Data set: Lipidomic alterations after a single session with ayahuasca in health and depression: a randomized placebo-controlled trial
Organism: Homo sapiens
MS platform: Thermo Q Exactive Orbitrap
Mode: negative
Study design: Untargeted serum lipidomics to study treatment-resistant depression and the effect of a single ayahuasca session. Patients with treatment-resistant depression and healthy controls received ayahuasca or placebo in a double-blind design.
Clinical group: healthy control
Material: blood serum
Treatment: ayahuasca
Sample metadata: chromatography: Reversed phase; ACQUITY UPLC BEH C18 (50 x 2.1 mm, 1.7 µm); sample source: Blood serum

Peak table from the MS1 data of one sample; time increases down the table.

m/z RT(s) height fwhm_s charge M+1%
148.991 54 1.2e5 7 - -
329.017 54 1.1e5 4 - -
335.034 54 1.1e5 6 - -
387.026 55 5.7e5 23 - -
151.026 55 5.4e5 4 - -
141.011 55 4.4e5 16 1 16
381.009 55 3.5e5 15 - -
247.014 55 1.7e5 7 - -
306.027 55 1.6e5 18 - -
187.134 55 1.6e5 8 - -
351.218 55 1.2e5 8 - -
201.150 55 1.1e5 7 - -
463.012 55 1.0e5 16 - -
331.191 55 9.5e4 4 - -
511.273 56 4.4e5 4 1 30
447.135 56 3.3e5 4 1 29
498.930 56 3.0e5 4 - -
309.171 56 2.9e5 5 - -
195.139 56 2.3e5 6 - -
215.129 56 2.2e5 6 - -
473.239 56 2.0e5 4 - -
333.207 56 1.9e5 4 - -
220.147 56 1.7e5 4 - -
329.233 56 1.4e5 5 - -
351.134 56 1.1e5 3 - -
457.182 56 9.9e4 3 - -
127.897 56 9.0e4 20 - -
221.155 57 4.5e5 4 - -
449.150 57 2.7e5 5 - -
335.223 57 2.0e5 7 - -
263.018 57 2.0e5 4 - -
227.165 57 1.4e5 15 - -
261.059 57 1.1e5 4 - -
440.949 57 1.0e5 20 - -
221.012 57 9.1e4 7 - -
131.035 57 4.5e5 5 - -
243.062 57 4.0e5 4 - -
199.038 57 3.6e5 6 - -
279.039 57 3.5e5 4 - -
321.080 57 2.7e5 5 - -
306.058 57 2.1e5 5 - -
358.945 57 2.0e5 27 - -
213.026 57 1.9e5 50 - -
316.925 57 1.4e5 59 - -
267.074 57 1.3e5 5 - -
298.990 57 1.3e5 3 - -
293.049 57 1.3e5 5 - -
256.060 57 9.7e4 4 - -
356.976 57 9.4e4 13 - -
313.239 57 9.1e4 11 - -
214.833 57 8.9e4 8 - -
221.067 58 4.7e5 7 - -
163.061 58 2.8e5 7 - -
149.045 58 2.8e5 5 - -
277.181 58 2.4e5 6 - -
225.062 58 2.2e5 4 - -
206.010 58 1.9e5 5 - -
141.063 58 1.9e5 8 - -
195.087 58 1.4e5 4 - -
201.035 58 1.0e5 4 - -
126.003 58 9.5e4 3 - -
168.030 58 9.3e4 4 - -
257.052 58 9.0e4 16 - -
174.962 59 2.0e5 65 - -
209.067 59 1.6e5 8 - -
208.985 59 1.3e5 4 - -
217.048 60 2.5e5 7 - -
181.072 60 2.5e5 7 - -
279.197 60 2.3e5 5 - -
597.255 60 2.0e5 4 - -
666.060 60 2.0e5 6 1 49
379.156 60 1.1e5 4 - -
333.156 60 8.6e4 6 - -
467.192 60 4.5e5 5 1 16
407.171 60 2.2e5 4 - -
418.967 60 2.0e5 21 - -
241.108 60 1.9e5 8 - -
241.181 60 1.4e5 16 - -
332.884 60 1.2e5 56 - -
509.239 60 1.1e5 4 - -
478.934 61 1.8e5 33 - -
169.123 61 1.8e5 7 - -
254.907 61 1.2e5 40 - -
283.119 61 1.2e5 5 - -
334.993 61 1.0e5 35 - -
371.170 61 9.8e4 15 - -
136.017 62 3.4e5 6 - -
380.033 62 3.0e5 31 - -
433.208 62 2.2e5 7 - -
474.854 62 2.1e5 62 1 27
425.053 62 1.0e5 14 - -
361.187 62 9.5e4 8 - -
465.213 62 8.8e4 4 - -
293.946 62 8.6e4 23 - -
517.205 62 4.0e5 4 - -
269.213 62 3.9e5 3 - -
301.144 62 2.5e5 5 - -
262.070 62 2.4e5 5 - -
141.061 62 2.1e5 16 - -
137.061 62 2.0e5 6 - -
